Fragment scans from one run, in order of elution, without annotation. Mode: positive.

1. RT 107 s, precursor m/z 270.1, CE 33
**> 60 %** 253.1
**25–60 %** 252.5
**5–25 %** 251.2
**≤ 5 %** 224.8	233.3	260.9

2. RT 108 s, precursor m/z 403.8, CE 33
**> 60 %** 233.1	305.1
**25–60 %** 224.3	314.2	386.3
**5–25 %** 162.9	242.0	313.6	357.2	385.5	387.2	394.0
**≤ 5 %** 144.9	156.1	184.3	306.0	307.2	325.0	339.0	358.3	367.0	369.3	371.2	384.5	394.9

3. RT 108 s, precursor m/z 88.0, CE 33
**> 60 %** 87.9
**≤ 5 %** 71.0

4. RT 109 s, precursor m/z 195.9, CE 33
**> 60 %** 164.0
**5–25 %** 163.1	177.1	178.1	181.7
**≤ 5 %** 178.9

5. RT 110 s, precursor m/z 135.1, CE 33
**> 60 %** 89.0
**5–25 %** 135.1
**≤ 5 %** 106.9

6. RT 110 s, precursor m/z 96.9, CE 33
**> 60 %** 96.9
**25–60 %** 95.9

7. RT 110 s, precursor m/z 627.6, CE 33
**> 60 %** 219.2	544.5	570.5
**5–25 %** 188.0	193.1	201.2	211.3	220.2	285.2	447.6	465.6	545.5	571.6	584.5	585.5	609.6
**≤ 5 %** 267.2	391.4	596.6	597.7	610.7

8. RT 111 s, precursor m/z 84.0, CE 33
**> 60 %** 83.8
**≤ 5 %** 77.1

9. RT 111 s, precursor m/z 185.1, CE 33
**> 60 %** 133.9
**5–25 %** 166.0	167.0	168.1
**≤ 5 %** 110.0	148.9

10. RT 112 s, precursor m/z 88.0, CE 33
**> 60 %** 88.0
**5–25 %** 87.0

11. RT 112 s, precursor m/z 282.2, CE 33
**> 60 %** 149.9
**5–25 %** 151.1	206.1	206.9
**≤ 5 %** 205.4	264.1	265.2

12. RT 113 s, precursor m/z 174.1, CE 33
**> 60 %** 128.0
**25–60 %** 127.0
**5–25 %** 126.2
**≤ 5 %** 156.0	157.2

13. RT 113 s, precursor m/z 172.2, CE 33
**> 60 %** 126.0	127.1
**25–60 %** 125.0
**5–25 %** 154.9
**≤ 5 %** 124.1	154.0	156.0

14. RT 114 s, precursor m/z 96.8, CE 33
**> 60 %** 96.9
**≤ 5 %** 68.9

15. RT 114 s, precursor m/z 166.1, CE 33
**> 60 %** 120.0
**≤ 5 %** 149.0

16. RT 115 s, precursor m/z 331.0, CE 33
**> 60 %** 166.1
**5–25 %** 120.1

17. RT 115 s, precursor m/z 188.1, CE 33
**> 60 %** 155.0	169.0	170.1	171.0
**25–60 %** 104.9
**5–25 %** 87.8	106.0	114.1	127.2	129.0	142.0	143.0	145.9	152.0	153.1	156.1	159.1	160.1	172.0	173.1	188.2
**≤ 5 %** 72.0	73.8	98.3	111.0	116.9	119.2	125.1	128.0	130.0	143.9	145.0	151.0	157.1	161.0	162.2

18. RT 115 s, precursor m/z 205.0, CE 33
**> 60 %** 188.0
**25–60 %** 186.1	187.0
**5–25 %** 170.2
**≤ 5 %** 149.0	169.3

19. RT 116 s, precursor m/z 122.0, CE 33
**> 60 %** 105.0
**25–60 %** 121.9

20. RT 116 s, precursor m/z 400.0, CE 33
**> 60 %** 122.0
**25–60 %** 279.1
**5–25 %** 268.3
**≤ 5 %** 149.0	204.7

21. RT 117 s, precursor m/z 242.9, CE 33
**> 60 %** 122.1
**5–25 %** 105.0	196.1
**≤ 5 %** 197.2	225.0

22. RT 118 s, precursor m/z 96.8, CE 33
**> 60 %** 95.9	96.9

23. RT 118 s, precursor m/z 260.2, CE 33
**> 60 %** 242.2	243.2
**5–25 %** 171.0

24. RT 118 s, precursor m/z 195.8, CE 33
**> 60 %** 163.9
**25–60 %** 122.0
**5–25 %** 163.1	177.0	178.0	181.8
**≤ 5 %** 150.1	179.0

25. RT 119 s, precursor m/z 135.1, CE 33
**> 60 %** 89.0
**5–25 %** 135.2
**≤ 5 %** 106.8

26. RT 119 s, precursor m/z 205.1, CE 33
**> 60 %** 187.0
**25–60 %** 122.1	186.0
**5–25 %** 149.0	169.0	170.1	188.0

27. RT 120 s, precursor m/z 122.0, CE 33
**> 60 %** 104.9
**25–60 %** 121.9

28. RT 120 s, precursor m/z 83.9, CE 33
**> 60 %** 83.9
**≤ 5 %** 83.0

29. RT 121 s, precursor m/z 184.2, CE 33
**> 60 %** 166.9
**5–25 %** 123.9
**≤ 5 %** 165.1	167.9

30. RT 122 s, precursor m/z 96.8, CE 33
**> 60 %** 96.9
**≤ 5 %** 54.9

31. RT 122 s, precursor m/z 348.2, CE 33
**> 60 %** 168.9
**25–60 %** 330.9
**5–25 %** 180.0	313.2	329.3
**≤ 5 %** 124.9

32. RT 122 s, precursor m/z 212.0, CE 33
**> 60 %** 195.1
**≤ 5 %** 193.1	194.0

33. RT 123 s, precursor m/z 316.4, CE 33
**> 60 %** 216.1
**5–25 %** 176.0	217.1
**≤ 5 %** 159.0	184.2	260.1

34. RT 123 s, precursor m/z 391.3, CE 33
**> 60 %** 219.1
**5–25 %** 149.0	162.1	163.1	188.1	220.0
**≤ 5 %** 167.0	169.9	201.1	279.1	308.4	334.4	373.4

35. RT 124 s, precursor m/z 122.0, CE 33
**> 60 %** 105.0
**25–60 %** 121.9

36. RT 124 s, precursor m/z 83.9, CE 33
**> 60 %** 83.9
**≤ 5 %** 55.0

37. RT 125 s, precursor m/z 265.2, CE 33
**> 60 %** 177.1	248.1
**5–25 %** 89.1	114.0	114.9	152.0	178.1	206.1	249.1
**≤ 5 %** 98.0	207.1

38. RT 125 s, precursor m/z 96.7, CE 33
**> 60 %** 97.0
**25–60 %** 95.9

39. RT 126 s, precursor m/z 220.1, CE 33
**> 60 %** 202.1
**25–60 %** 89.9
**5–25 %** 184.0
**≤ 5 %** 116.0	174.0

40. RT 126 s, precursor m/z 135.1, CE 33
**> 60 %** 88.9
**5–25 %** 135.0
**≤ 5 %** 88.2	107.0

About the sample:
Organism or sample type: Nicotiana tabacum
Method: LC-MS positive ion mode, Thermo LTQ
Strain: White Burley
Material: leaf
Project: M-CMV infected Nicotiana tabacum
Accession: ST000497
